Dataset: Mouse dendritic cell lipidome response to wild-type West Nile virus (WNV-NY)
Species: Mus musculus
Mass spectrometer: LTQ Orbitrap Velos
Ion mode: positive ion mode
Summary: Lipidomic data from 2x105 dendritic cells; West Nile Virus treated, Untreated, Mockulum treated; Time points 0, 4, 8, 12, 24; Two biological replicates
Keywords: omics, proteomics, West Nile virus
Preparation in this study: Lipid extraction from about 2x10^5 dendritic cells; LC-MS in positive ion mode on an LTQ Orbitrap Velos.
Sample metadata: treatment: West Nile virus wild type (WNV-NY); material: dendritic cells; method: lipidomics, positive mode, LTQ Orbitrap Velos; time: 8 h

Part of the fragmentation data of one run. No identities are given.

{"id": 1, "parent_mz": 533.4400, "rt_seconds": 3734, "masses": [255.2131, 279.2992, 291.2216, 295.2292, 299.0827, 311.2418, 325.2433, 393.3590, 421.4307, 444.5302, 459.5068, 469.5279, 473.5124, 476.9802, 488.4259, 489.3322, 497.5486, 501.6960, 515.4120, 516.3883, 517.4001, 524.8644], "heights": [5, 11, 4, 6, 4, 4, 4, 5, 15, 4, 5, 4, 7, 5, 7, 8, 14, 6, 100, 37, 6, 11]}

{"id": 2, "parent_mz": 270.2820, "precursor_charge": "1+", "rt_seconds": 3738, "masses": [121.0493, 123.1606, 123.9777, 126.1104, 150.0844, 156.1541, 158.1568, 158.9899, 177.1789, 180.2144, 183.1667, 196.1660, 213.1443, 216.2321, 217.0688, 224.2736, 234.2453, 235.1338, 252.3192, 253.2971], "heights": [2, 3, 2, 4, 3, 4, 100, 8, 2, 3, 3, 9, 2, 5, 4, 3, 6, 3, 36, 23]}

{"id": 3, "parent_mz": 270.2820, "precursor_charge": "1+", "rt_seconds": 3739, "masses": [97.1303, 113.0512, 137.0764, 143.1008, 145.1116, 156.8871, 167.1121, 200.2000, 208.9737, 210.1270, 211.1640, 214.1125, 215.1225, 224.1497, 225.1125, 226.2722, 228.1542, 234.2635, 252.3100, 253.2097, 254.0607, 255.7421], "heights": [15, 9, 6, 15, 6, 11, 11, 16, 6, 30, 22, 19, 10, 10, 10, 18, 43, 7, 100, 43, 14, 8]}

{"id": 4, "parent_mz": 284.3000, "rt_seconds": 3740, "masses": [102.1313, 122.1083, 127.1157, 138.1473, 142.0857, 156.1228, 158.1277, 170.2101, 178.0891, 187.0243, 200.1066, 222.9935, 224.1620, 225.2376, 227.2050, 239.2228, 242.1040, 249.3129, 256.2508, 266.2336, 267.3153, 275.1404], "heights": [4, 6, 9, 5, 12, 4, 90, 17, 9, 6, 6, 15, 9, 8, 7, 14, 4, 45, 54, 69, 100, 5]}

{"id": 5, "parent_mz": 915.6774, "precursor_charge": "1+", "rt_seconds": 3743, "masses": [285.1683, 318.9207, 338.2881, 384.2637, 469.5186, 470.5029, 495.2811, 574.6603, 583.6895, 596.2738, 623.9194, 641.8459, 765.8392, 797.7430, 811.4626, 830.7285, 856.6643, 879.4856, 885.5695, 892.3325, 897.8387, 898.6875], "heights": [10, 6, 4, 8, 100, 8, 9, 5, 18, 8, 4, 13, 8, 16, 6, 19, 6, 9, 9, 6, 68, 8]}

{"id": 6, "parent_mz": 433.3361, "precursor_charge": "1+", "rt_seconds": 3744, "masses": [85.0921, 99.0947, 127.0709, 138.9916, 141.0479, 148.9932, 208.9685, 211.0037, 239.2076, 275.0193, 286.9052, 288.1591, 289.1276, 293.1802, 307.1751, 320.9353, 321.9379, 322.9330, 375.3581, 397.3969, 415.4611, 416.3082], "heights": [50, 14, 67, 3, 75, 29, 2, 3, 3, 98, 2, 7, 100, 28, 30, 32, 3, 30, 3, 2, 22, 8]}

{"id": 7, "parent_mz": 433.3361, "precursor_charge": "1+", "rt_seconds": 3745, "masses": [85.1012, 99.0970, 127.0849, 141.0837, 141.8982, 149.0561, 167.0529, 209.0005, 211.0271, 275.0898, 279.2547, 289.1170, 293.1524, 307.2044, 318.9185, 320.9824, 322.0068, 322.9257, 324.0258, 345.2377, 415.4430, 416.3994], "heights": [37, 24, 47, 66, 2, 22, 2, 3, 4, 100, 2, 86, 26, 35, 5, 36, 3, 22, 3, 2, 14, 6]}

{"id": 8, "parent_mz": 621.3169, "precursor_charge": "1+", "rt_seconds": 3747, "masses": [147.1185, 159.0822, 193.0431, 197.1348, 213.1660, 215.1452, 223.0542, 241.1971, 243.1770, 245.0005, 271.2085, 279.1174, 295.1125, 321.0300, 335.1805, 377.0967, 427.0679, 433.1585, 453.1279, 509.1902, 565.2520, 621.3163], "heights": [3, 4, 2, 1, 4, 10, 10, 2, 3, 2, 23, 17, 2, 2, 16, 3, 2, 23, 10, 28, 4, 100]}

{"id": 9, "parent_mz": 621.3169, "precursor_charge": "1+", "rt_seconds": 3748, "masses": [215.1704, 241.2350, 243.2253, 271.1792, 279.1782, 335.1633, 427.1231, 433.2315, 453.1667, 509.2414, 565.2733, 566.1594, 603.5911], "heights": [4, 8, 3, 13, 7, 17, 2, 13, 5, 46, 100, 2, 4]}

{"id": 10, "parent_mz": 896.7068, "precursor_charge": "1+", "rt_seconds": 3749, "masses": [269.2112, 552.3188, 575.1235, 584.7762, 589.2233, 609.5087, 662.8210, 726.1411, 728.6158, 734.5673, 735.6198, 760.6185, 772.7155, 810.9574, 833.5878, 839.6307, 852.7224, 853.5032, 857.5729, 878.6111, 879.6008, 890.1333], "heights": [26, 18, 18, 23, 39, 25, 16, 23, 30, 26, 48, 31, 20, 22, 34, 15, 17, 21, 16, 89, 100, 19]}

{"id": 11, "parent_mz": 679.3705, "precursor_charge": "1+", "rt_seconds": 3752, "masses": [185.0384, 284.2112, 309.9481, 373.3358, 396.4455, 397.2327, 423.7256, 437.4218, 485.4711, 494.6053, 533.3766, 567.4575, 590.8836, 605.4723, 607.5397, 621.7314, 623.5612, 637.7823, 651.6513, 653.3154, 661.5807, 662.5519], "heights": [6, 6, 6, 7, 4, 5, 7, 8, 15, 6, 5, 5, 8, 9, 9, 13, 15, 9, 9, 4, 100, 44]}

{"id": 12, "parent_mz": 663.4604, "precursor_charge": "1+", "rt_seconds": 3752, "masses": [217.0202, 383.1444, 439.2076, 469.3335, 495.2712, 551.3337, 607.3972], "heights": [22, 5, 31, 11, 100, 26, 3]}

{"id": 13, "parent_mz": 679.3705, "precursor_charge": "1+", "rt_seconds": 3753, "masses": [184.1362, 227.2066, 309.3698, 365.2895, 412.3867, 436.4715, 485.4161, 533.6158, 549.4863, 559.4870, 560.6009, 566.8240, 567.4443, 575.6217, 607.4902, 616.6650, 621.7719, 623.3322, 643.7547, 652.7213, 661.5174, 662.5126], "heights": [6, 4, 5, 5, 4, 6, 14, 4, 5, 6, 6, 6, 12, 5, 7, 5, 6, 14, 4, 7, 100, 39]}

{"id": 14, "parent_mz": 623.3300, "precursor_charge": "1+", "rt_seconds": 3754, "masses": [117.0112, 147.0219, 147.1181, 159.0220, 165.0329, 210.9940, 211.0543, 215.0850, 229.0044, 267.1170, 323.1799, 331.0895, 353.1909, 361.1001, 371.2015, 387.1522, 417.1628, 433.1595, 434.1601, 511.1957, 593.3438, 623.3264], "heights": [100, 14, 5, 9, 18, 4, 8, 14, 7, 4, 13, 11, 29, 46, 12, 23, 79, 5, 8, 4, 4, 32]}

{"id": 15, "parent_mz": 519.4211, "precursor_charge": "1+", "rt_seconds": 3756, "masses": [211.2244, 245.3115, 257.2420, 262.2944, 265.1903, 281.2934, 283.2374, 295.2436, 297.1809, 311.2261, 319.3399, 393.3531, 445.4908, 447.4830, 459.4909, 461.4674, 474.2820, 477.4036, 483.4197, 501.4358, 502.3892, 503.2660], "heights": [6, 7, 8, 6, 6, 6, 18, 7, 18, 37, 9, 8, 8, 9, 8, 25, 6, 7, 8, 100, 31, 8]}

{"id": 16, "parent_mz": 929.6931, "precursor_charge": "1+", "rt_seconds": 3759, "masses": [262.2636, 469.3999, 483.5565, 546.5967, 604.6195, 623.7947, 629.7144, 645.7328, 657.9094, 660.6986, 740.8816, 758.7771, 759.8118, 777.6862, 865.1208, 867.7837, 869.7561, 872.0298, 901.3085, 911.0280, 911.7604, 912.3763], "heights": [14, 98, 42, 14, 14, 21, 34, 22, 27, 17, 21, 31, 35, 15, 15, 21, 34, 23, 27, 14, 100, 23]}

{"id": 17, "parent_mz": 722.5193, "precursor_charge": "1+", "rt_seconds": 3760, "masses": [266.3309, 359.2734, 362.3050, 364.2624, 704.5847, 705.5636], "heights": [3, 32, 3, 100, 18, 5]}

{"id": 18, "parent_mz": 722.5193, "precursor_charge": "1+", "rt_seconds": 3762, "masses": [359.2502, 362.3015, 364.2486, 663.5033, 704.6619, 705.6260], "heights": [29, 4, 100, 2, 18, 5]}

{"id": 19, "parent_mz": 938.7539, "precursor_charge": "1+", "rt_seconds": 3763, "masses": [449.4014, 461.9776, 552.3605, 572.8135, 583.6121, 585.8960, 600.5836, 664.6241, 678.4041, 720.4857, 748.2317, 790.9628, 806.6343, 831.8260, 864.6376, 875.7115, 878.9050, 880.6144, 900.2369, 917.9935, 921.0537, 929.1880], "heights": [30, 27, 31, 47, 17, 35, 27, 26, 24, 21, 21, 35, 59, 23, 28, 26, 35, 59, 51, 58, 100, 29]}

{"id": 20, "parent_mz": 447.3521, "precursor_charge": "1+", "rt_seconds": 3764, "masses": [83.1067, 85.0903, 99.1049, 141.0646, 148.9588, 289.0855, 307.2421, 447.3560], "heights": [2, 22, 18, 72, 7, 100, 31, 2]}

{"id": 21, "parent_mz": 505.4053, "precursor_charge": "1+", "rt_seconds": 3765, "masses": [179.1597, 209.0226, 221.1079, 225.0924, 253.2047, 257.2899, 259.2207, 283.3307, 325.2468, 341.1230, 343.9756, 347.3206, 350.2959, 355.1707, 379.3799, 420.1562, 447.6570, 460.4290, 475.3853, 487.4392, 488.4955, 489.3511], "heights": [7, 10, 25, 11, 9, 12, 12, 9, 11, 8, 9, 9, 12, 18, 16, 14, 11, 16, 17, 100, 45, 11]}

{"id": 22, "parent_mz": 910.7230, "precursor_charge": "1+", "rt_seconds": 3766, "masses": [309.1913, 311.3461, 423.5062, 469.5144, 503.2052, 579.5829, 618.2351, 735.7152, 739.7919, 760.6528, 778.7800, 784.7767, 794.5005, 805.6261, 827.6187, 850.6644, 855.6929, 863.8396, 864.9958, 876.4265, 892.8756, 894.1055], "heights": [31, 53, 43, 34, 26, 63, 29, 36, 30, 70, 39, 40, 31, 100, 28, 54, 38, 30, 32, 35, 82, 30]}

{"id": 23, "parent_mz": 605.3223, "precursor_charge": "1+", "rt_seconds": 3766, "masses": [121.1025, 147.1183, 159.0224, 159.0822, 193.0432, 197.1345, 213.1660, 215.0860, 215.1453, 223.0543, 225.0697, 241.0649, 243.1769, 271.2086, 279.1173, 297.1284, 305.0371, 335.1806, 343.0893, 361.1002, 417.1628, 605.3214], "heights": [4, 11, 5, 18, 10, 4, 14, 4, 34, 39, 4, 10, 11, 68, 100, 14, 5, 25, 11, 7, 4, 12]}

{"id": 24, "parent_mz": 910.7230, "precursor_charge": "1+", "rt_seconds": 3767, "masses": [278.2142, 311.2743, 347.0967, 427.5208, 477.3523, 566.5573, 591.5273, 605.7704, 608.8477, 635.5454, 693.7844, 760.2434, 770.5457, 800.8026, 850.8728, 853.0074, 864.2043, 875.2773, 879.2220, 888.6523, 892.7217, 894.0266], "heights": [14, 37, 18, 20, 35, 20, 27, 20, 30, 14, 22, 21, 14, 30, 25, 45, 21, 16, 16, 14, 100, 21]}

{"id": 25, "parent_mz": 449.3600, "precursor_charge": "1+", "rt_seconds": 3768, "masses": [86.1210, 99.1130, 100.1202, 141.1419, 142.1006, 143.1737, 148.9957, 150.0716, 151.0145, 191.1947, 289.2735, 290.1991, 291.1440, 307.2710, 308.1815, 309.1924, 337.2300, 393.2656, 421.5076, 431.4263, 432.4031, 433.1709], "heights": [17, 23, 16, 78, 64, 15, 6, 3, 7, 2, 34, 85, 100, 8, 30, 35, 2, 3, 4, 50, 5, 3]}

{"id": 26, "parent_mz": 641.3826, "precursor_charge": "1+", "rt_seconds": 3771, "masses": [194.9659, 255.3131, 267.3374, 283.2692, 311.2932, 335.4053, 340.1013, 496.6009, 510.6915, 567.4518, 581.4478, 583.5563, 584.6487, 585.6721, 590.6867, 596.6610, 605.5379, 622.7484, 623.6326, 624.4338, 625.2950, 632.2855], "heights": [94, 7, 34, 34, 7, 8, 29, 9, 10, 7, 9, 16, 11, 15, 7, 15, 8, 37, 100, 79, 13, 10]}

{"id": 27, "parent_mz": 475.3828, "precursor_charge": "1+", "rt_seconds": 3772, "masses": [85.1097, 97.1166, 113.1523, 141.0938, 148.9983, 155.1098, 167.0488, 261.2626, 287.7850, 289.1599, 303.0990, 307.2153, 317.2299, 321.2662, 335.3768, 341.3793, 349.3375, 419.4137, 425.5200, 429.4702, 457.5084, 461.0247], "heights": [27, 5, 22, 58, 44, 42, 8, 5, 5, 100, 67, 46, 89, 34, 32, 5, 5, 6, 24, 7, 61, 5]}

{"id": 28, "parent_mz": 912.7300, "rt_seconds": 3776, "masses": [280.1557, 297.3536, 307.3483, 311.3734, 434.2588, 467.4216, 630.8343, 634.6011, 701.4333, 702.3657, 727.6552, 785.9071, 807.5326, 821.8383, 830.8634, 852.6842, 854.8962, 868.7747, 874.8729, 882.1473, 894.8201, 912.7218], "heights": [6, 6, 14, 14, 12, 7, 6, 6, 8, 7, 9, 10, 17, 6, 6, 25, 7, 13, 7, 10, 27, 100]}

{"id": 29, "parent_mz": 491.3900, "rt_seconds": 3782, "masses": [111.1370, 182.9984, 235.2295, 277.1580, 283.2785, 291.1935, 295.1604, 333.0784, 361.2143, 379.2526, 393.3645, 421.4434, 431.3737, 433.5060, 435.4524, 446.5217, 449.9188, 455.2176, 472.8645, 473.5604, 474.4691, 482.8491], "heights": [9, 10, 8, 18, 6, 13, 43, 30, 30, 100, 23, 6, 7, 7, 6, 15, 6, 20, 15, 69, 15, 9]}

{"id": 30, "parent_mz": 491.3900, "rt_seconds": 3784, "masses": [137.0211, 182.9987, 195.1945, 277.2399, 295.0989, 319.1583, 333.1987, 351.3551, 361.1788, 379.1751, 393.2816, 403.1985, 417.4905, 431.5002, 433.4710, 441.4802, 445.7358, 446.4706, 455.2047, 473.4212, 474.4106, 482.5039], "heights": [10, 19, 6, 12, 34, 5, 36, 5, 25, 100, 15, 5, 6, 7, 6, 5, 7, 6, 23, 89, 26, 5]}

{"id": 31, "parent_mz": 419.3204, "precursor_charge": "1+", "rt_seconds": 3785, "masses": [127.1302, 137.0240, 139.0326, 141.0405, 149.1032, 165.0203, 166.1118, 167.0320, 195.2061, 223.1033, 261.1299, 275.0952, 279.1598, 289.1478, 293.0962, 307.2013, 310.9575, 347.3165, 363.1348, 383.3300, 401.3151, 402.2827], "heights": [95, 4, 4, 24, 36, 8, 13, 45, 5, 7, 38, 100, 22, 25, 62, 20, 4, 6, 17, 7, 61, 8]}

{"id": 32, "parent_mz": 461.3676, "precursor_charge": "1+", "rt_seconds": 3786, "masses": [85.0652, 99.0973, 141.0993, 149.0363, 155.1089, 167.1843, 289.0691, 289.6904, 301.9557, 303.1080, 307.1779, 321.1343, 411.4996, 443.4611], "heights": [38, 44, 74, 14, 68, 4, 100, 3, 4, 82, 34, 29, 7, 10]}

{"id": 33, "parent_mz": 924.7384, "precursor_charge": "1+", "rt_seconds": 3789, "masses": [241.1706, 383.2155, 439.5396, 521.6676, 548.6416, 550.2108, 578.7906, 590.8376, 625.6898, 706.8605, 763.8073, 784.5708, 812.8073, 840.7736, 865.3339, 871.5962, 872.9915, 881.0557, 882.5845, 890.1387, 907.1366, 908.0081], "heights": [52, 25, 38, 29, 44, 36, 41, 44, 28, 41, 38, 32, 33, 28, 47, 71, 25, 100, 40, 50, 84, 35]}

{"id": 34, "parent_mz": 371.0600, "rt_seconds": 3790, "masses": [129.0652, 147.0630, 161.0193, 195.0368, 237.1498, 241.2075, 259.1779, 269.0948, 287.0505, 294.9989, 310.9922, 312.9659, 328.9906, 329.8258, 353.0549, 355.1151], "heights": [10, 6, 3, 18, 2, 5, 21, 3, 3, 11, 9, 3, 100, 2, 19, 44]}

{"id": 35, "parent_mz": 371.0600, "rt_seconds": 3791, "masses": [111.1191, 129.0122, 147.1032, 195.0130, 203.2212, 237.1313, 241.2379, 259.2364, 268.9078, 295.0010, 310.9430, 328.2851, 329.0223, 353.1072, 355.1651], "heights": [2, 7, 5, 18, 2, 3, 6, 21, 3, 12, 11, 2, 100, 19, 53]}

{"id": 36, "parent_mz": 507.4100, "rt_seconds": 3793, "masses": [209.1980, 219.2125, 223.1944, 225.0301, 237.2435, 240.9764, 251.2513, 253.0729, 257.2371, 271.1725, 285.2602, 299.2108, 417.4884, 435.3213, 448.3927, 453.5511, 461.5267, 462.4050, 463.1421, 477.2575, 489.4944, 490.4684], "heights": [4, 4, 5, 15, 7, 4, 5, 13, 4, 40, 14, 13, 12, 13, 14, 12, 23, 100, 5, 8, 39, 7]}

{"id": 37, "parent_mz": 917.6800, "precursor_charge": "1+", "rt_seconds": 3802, "masses": [310.3627, 471.4167, 504.1893, 514.4530, 556.5491, 578.4315, 591.8312, 673.7371, 674.8685, 760.1689, 781.6884, 832.7133, 840.1683, 852.5503, 859.7384, 861.5693, 863.6979, 864.6508, 882.5336, 899.7029, 900.8621, 912.1188], "heights": [26, 18, 16, 20, 20, 15, 16, 15, 19, 27, 20, 41, 33, 23, 60, 19, 16, 100, 84, 30, 40, 19]}

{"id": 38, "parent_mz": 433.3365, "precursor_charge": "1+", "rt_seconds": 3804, "masses": [97.1028, 98.9852, 109.1017, 117.9089, 123.1203, 149.0249, 164.1561, 166.2113, 167.0356, 182.8344, 210.9517, 239.0015, 260.9405, 413.4215], "heights": [3, 29, 3, 3, 3, 100, 3, 3, 4, 2, 4, 3, 3, 2]}

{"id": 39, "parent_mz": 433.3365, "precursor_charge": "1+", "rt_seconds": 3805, "masses": [85.0890, 99.1086, 127.0789, 149.0147, 211.0026, 275.1544, 289.1184, 293.1617, 307.2658, 319.0533, 320.1631, 321.0103, 322.9855, 377.1554, 414.4922, 415.4482, 416.3839], "heights": [39, 20, 59, 24, 3, 73, 100, 33, 25, 3, 2, 17, 11, 5, 2, 22, 6]}

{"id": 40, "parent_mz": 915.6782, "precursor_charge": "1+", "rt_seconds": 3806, "masses": [343.3400, 469.4370, 521.6456, 523.4053, 547.6720, 604.6776, 632.3957, 645.5942, 655.7488, 677.4090, 718.3534, 740.1891, 750.2043, 793.4928, 796.6954, 827.7144, 830.6697, 856.7495, 857.6967, 871.6569, 883.5487, 897.8636], "heights": [8, 80, 9, 11, 20, 8, 10, 9, 16, 11, 13, 8, 8, 7, 17, 8, 100, 28, 8, 8, 6, 29]}

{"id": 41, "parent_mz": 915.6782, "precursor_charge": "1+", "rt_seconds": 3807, "masses": [405.3661, 469.3598, 519.4061, 521.4838, 527.3916, 545.6626, 597.4538, 606.2289, 620.5526, 627.6377, 630.6675, 669.6141, 690.6185, 746.9641, 766.7147, 799.0552, 816.0292, 827.7306, 830.7776, 843.9314, 881.7441, 897.7809], "heights": [5, 100, 5, 9, 6, 6, 10, 6, 6, 9, 7, 6, 6, 6, 8, 7, 6, 7, 51, 7, 6, 42]}

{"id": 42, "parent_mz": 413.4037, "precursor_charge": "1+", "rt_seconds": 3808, "masses": [185.1244, 201.2269, 231.2100, 235.2515, 245.2807, 255.2649, 261.2068, 269.1965, 273.2083, 301.2624, 313.3849, 315.3527, 343.4137, 354.3327, 355.1469, 369.2857, 371.2741, 372.2412, 385.3082, 395.3564, 396.2814, 397.3896], "heights": [7, 3, 8, 4, 3, 8, 3, 8, 9, 23, 9, 5, 6, 6, 6, 6, 16, 6, 5, 100, 17, 8]}

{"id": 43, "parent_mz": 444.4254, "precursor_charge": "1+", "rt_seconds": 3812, "masses": [107.0624, 109.1503, 121.0999, 123.1305, 135.1466, 149.1729, 163.2115, 175.0459, 177.1228, 189.2303, 191.1782, 203.2239, 217.1769, 231.2145, 259.2979, 273.3412, 285.2931, 409.4469, 426.4802, 427.3977, 429.1405, 435.6664], "heights": [11, 15, 14, 16, 18, 26, 18, 11, 28, 16, 21, 22, 23, 12, 19, 14, 20, 100, 42, 80, 16, 11]}

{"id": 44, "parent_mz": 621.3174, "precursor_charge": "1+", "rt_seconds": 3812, "masses": [147.1182, 159.0823, 193.0432, 205.0431, 213.1661, 215.1453, 223.0544, 241.1970, 243.1769, 271.2085, 279.1173, 295.1125, 297.1277, 321.0322, 335.1805, 377.0953, 427.0683, 433.1586, 453.1272, 509.1902, 565.2550, 621.3163], "heights": [3, 4, 3, 1, 5, 11, 10, 2, 3, 23, 17, 1, 2, 1, 16, 3, 3, 22, 12, 31, 4, 100]}

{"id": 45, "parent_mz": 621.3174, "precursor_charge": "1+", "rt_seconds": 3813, "masses": [215.2006, 241.1605, 271.1741, 279.0905, 335.1446, 427.1186, 433.1087, 453.0712, 509.2058, 563.8041, 565.2487, 603.5782], "heights": [3, 7, 13, 5, 20, 5, 11, 4, 41, 2, 100, 6]}

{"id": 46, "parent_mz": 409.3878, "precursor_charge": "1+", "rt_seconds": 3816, "masses": [163.1020, 177.2071, 189.2087, 191.1534, 201.1482, 215.2419, 217.1460, 229.1949, 231.1992, 245.2924, 257.2996, 259.2650, 271.2410, 285.2570, 299.3406, 313.3492, 325.2724, 327.3233, 339.2836, 353.4004, 367.3612, 391.3395], "heights": [35, 40, 31, 34, 33, 65, 61, 100, 57, 37, 62, 28, 65, 62, 56, 34, 30, 36, 43, 79, 38, 51]}

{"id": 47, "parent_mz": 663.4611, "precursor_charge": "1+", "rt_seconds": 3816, "masses": [217.0202, 439.2078, 469.3340, 495.2712, 551.3339, 607.3972, 663.4547], "heights": [42, 12, 24, 100, 89, 29, 2]}

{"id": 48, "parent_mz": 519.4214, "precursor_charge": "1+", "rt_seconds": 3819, "masses": [137.1215, 193.1982, 237.2423, 249.1375, 267.2731, 281.1786, 283.2890, 311.2199, 379.1038, 391.4659, 447.5196, 461.4292, 465.4557, 473.5115, 474.5253, 483.4140, 489.3872, 491.4462, 500.8566, 501.5297, 502.5718, 503.3741], "heights": [5, 5, 5, 8, 6, 12, 21, 15, 5, 6, 9, 7, 13, 6, 12, 11, 7, 8, 18, 100, 28, 8]}

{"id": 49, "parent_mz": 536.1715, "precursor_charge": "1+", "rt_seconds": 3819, "masses": [149.0465, 167.0573, 221.0867, 223.0661, 225.0454, 239.0975, 254.2510, 271.2772, 281.0542, 299.0651, 308.2975, 325.3252, 326.9689, 341.0212, 344.9799, 355.0743, 359.0321, 415.0413, 503.1128], "heights": [43, 22, 9, 9, 3, 7, 7, 3, 42, 100, 6, 4, 3, 6, 19, 2, 17, 46, 3]}

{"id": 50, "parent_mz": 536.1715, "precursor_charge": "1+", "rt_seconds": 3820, "masses": [253.2684, 281.0446, 502.5400, 503.1783, 517.5298, 519.1387], "heights": [3, 29, 4, 41, 4, 100]}

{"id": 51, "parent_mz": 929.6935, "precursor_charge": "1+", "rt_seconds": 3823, "masses": [309.3456, 364.3964, 469.3871, 483.4673, 581.0964, 587.7229, 617.9087, 675.8522, 793.4863, 797.4913, 827.9353, 856.2003, 857.9386, 869.8759, 883.6736, 884.7223, 885.7566, 893.9579, 894.6262, 901.5122, 911.7076, 912.7002], "heights": [29, 19, 64, 67, 18, 31, 15, 21, 15, 23, 33, 15, 26, 48, 29, 13, 18, 21, 17, 23, 100, 57]}

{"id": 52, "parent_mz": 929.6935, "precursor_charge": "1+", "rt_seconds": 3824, "masses": [389.2764, 469.4418, 483.4444, 516.6042, 546.7697, 645.3617, 665.6316, 673.7280, 699.6953, 704.8970, 721.4448, 771.7415, 795.8522, 810.7911, 813.8519, 827.8715, 855.6063, 858.4712, 871.6317, 911.7227, 912.3745, 915.1310], "heights": [18, 26, 44, 21, 17, 19, 20, 21, 29, 14, 14, 15, 21, 17, 21, 17, 15, 14, 21, 100, 20, 15]}

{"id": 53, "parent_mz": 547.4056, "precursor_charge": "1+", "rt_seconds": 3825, "masses": [281.3068, 282.1504, 293.2935, 295.2076, 305.1801, 306.0357, 309.3082, 311.2582, 313.3523, 323.1709, 416.4684, 417.4623, 420.8289, 433.9663, 435.3572, 451.1261, 487.5038, 489.4233, 505.4257, 511.4788, 529.6017, 530.5094], "heights": [6, 3, 5, 4, 100, 4, 5, 6, 4, 26, 5, 7, 5, 10, 70, 5, 6, 12, 6, 8, 97, 35]}

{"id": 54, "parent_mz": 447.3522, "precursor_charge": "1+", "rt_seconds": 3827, "masses": [85.1116, 99.0728, 141.0828, 148.9639, 288.2380, 289.1472, 307.1707], "heights": [28, 22, 85, 9, 6, 100, 38]}

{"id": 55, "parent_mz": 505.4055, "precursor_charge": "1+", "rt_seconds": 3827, "masses": [279.2463, 281.1205, 282.0906, 283.1926, 301.1740, 311.3112, 325.2524, 343.3060, 365.0198, 379.3005, 407.4264, 421.3222, 429.3985, 433.5328, 459.6521, 460.3765, 463.5144, 470.3801, 487.5596, 488.3090, 495.7738, 497.0980], "heights": [16, 17, 12, 27, 12, 16, 11, 21, 22, 16, 12, 12, 16, 16, 14, 17, 27, 12, 100, 28, 29, 18]}

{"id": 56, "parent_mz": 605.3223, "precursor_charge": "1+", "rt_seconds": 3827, "masses": [121.1027, 147.1185, 159.0821, 193.0431, 197.1345, 213.1660, 215.0858, 215.1454, 223.0542, 225.0701, 241.0648, 243.1768, 271.2085, 279.1173, 297.1283, 335.1806, 343.0895, 361.1003, 417.1622, 493.1963, 549.2601, 605.3216], "heights": [4, 4, 13, 8, 4, 13, 4, 31, 22, 4, 9, 12, 70, 100, 15, 62, 8, 6, 4, 7, 5, 68]}

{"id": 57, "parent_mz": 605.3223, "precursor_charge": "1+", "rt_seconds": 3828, "masses": [159.0433, 213.1139, 215.0938, 223.0070, 241.0577, 243.1284, 271.1770, 279.0783, 281.0843, 297.1258, 335.1688, 343.1495, 353.1689, 399.1890, 437.0961, 493.1890, 549.2828, 587.4961], "heights": [5, 3, 10, 8, 11, 6, 42, 43, 2, 14, 100, 4, 5, 2, 5, 22, 63, 2]}

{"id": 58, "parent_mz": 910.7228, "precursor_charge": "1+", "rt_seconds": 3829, "masses": [394.3658, 433.3650, 483.5333, 608.7720, 609.6316, 635.1943, 636.4595, 637.9302, 640.6996, 650.7428, 653.8375, 654.6792, 697.3926, 749.6074, 771.5427, 772.6187, 789.3926, 825.8743, 840.8269, 850.6306, 892.6499, 893.7434], "heights": [36, 26, 34, 46, 19, 20, 30, 23, 61, 18, 75, 43, 25, 28, 18, 50, 45, 30, 21, 28, 90, 100]}

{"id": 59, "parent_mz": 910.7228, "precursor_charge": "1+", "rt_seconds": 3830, "masses": [269.2393, 295.3262, 298.0317, 311.3035, 334.0253, 490.5835, 517.1132, 578.6118, 590.6477, 637.5232, 654.6292, 697.8383, 717.4771, 721.7238, 738.0833, 739.3077, 815.6277, 834.7183, 848.2402, 850.7823, 892.8136, 893.8242], "heights": [17, 16, 36, 17, 31, 31, 38, 16, 21, 17, 15, 36, 29, 29, 25, 22, 20, 34, 57, 53, 100, 20]}

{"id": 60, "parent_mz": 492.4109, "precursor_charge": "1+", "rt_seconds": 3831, "masses": [403.3618, 421.4038, 447.4729, 448.3429, 449.0325, 475.5189], "heights": [11, 6, 14, 100, 3, 7]}

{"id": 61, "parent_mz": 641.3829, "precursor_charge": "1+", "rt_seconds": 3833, "masses": [195.0414, 255.2018, 283.2664, 284.2445, 311.2451, 312.3633, 623.4832, 624.4002], "heights": [3, 12, 100, 19, 19, 5, 6, 3]}

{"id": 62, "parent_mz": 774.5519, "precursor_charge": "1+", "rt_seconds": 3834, "masses": [385.2707, 390.2495, 390.9862, 435.5180, 633.6228, 756.5325], "heights": [34, 100, 4, 3, 3, 13]}

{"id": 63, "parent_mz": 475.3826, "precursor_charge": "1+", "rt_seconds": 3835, "masses": [85.1156, 99.1322, 113.1331, 141.1441, 149.0035, 155.1035, 169.1341, 261.2924, 289.2243, 303.1742, 307.2308, 317.2896, 321.2757, 329.3279, 335.3176, 363.3832, 417.4967, 419.4386, 424.9199, 429.3851, 457.4591, 458.4825], "heights": [24, 41, 36, 59, 47, 57, 27, 8, 89, 79, 49, 50, 43, 8, 38, 11, 10, 18, 8, 14, 100, 20]}
